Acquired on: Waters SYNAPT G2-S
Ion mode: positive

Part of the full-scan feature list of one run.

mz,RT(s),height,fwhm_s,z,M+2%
115.000,286,8.9e1,6,-,-
194.114,287,6.9e2,13,-,-
114.965,287,2.5e2,11,-,-
209.922,287,2.1e2,5,-,-
236.936,287,1.8e2,10,-,-
214.137,287,1.7e2,7,-,-
195.908,288,4.3e2,23,-,-
199.145,288,1.7e2,5,-,-
127.974,288,3.2e2,5,-,-
140.957,288,2.4e2,8,-,-
166.954,288,2.1e2,14,-,-
89.933,288,1.1e2,9,-,-
92.959,288,1.1e2,6,-,-
280.099,289,8.3e2,6,1,-
268.911,289,2.3e2,5,-,-
222.958,289,1.5e2,13,-,-
317.050,289,1.3e2,8,-,-
236.197,289,8.4e1,6,-,-
98.955,291,5.7e2,6,-,-
125.980,291,4.7e2,8,-,-
154.977,291,2.9e2,7,-,-
124.950,291,1.7e2,11,-,-
111.962,292,3.2e2,9,-,-
172.128,292,2.4e2,17,-,-
161.090,292,2.0e2,10,-,-
241.882,292,1.7e2,9,-,-
98.954,292,7.4e2,14,-,-
130.960,292,4.3e2,2,-,-
197.125,292,1.8e2,7,-,-
357.846,292,1.1e2,6,-,-
312.326,292,1.7e2,5,-,-
384.271,292,1.3e2,12,-,-
144.986,292,8.5e1,4,-,-
125.101,293,3.2e2,3,-,-
142.960,293,2.7e2,4,-,-
99.963,293,2.3e2,7,-,-
136.069,293,8.7e1,4,-,-
311.204,293,7.3e1,3,-,-
183.109,293,3.3e2,7,-,-
111.085,293,1.6e2,6,-,-
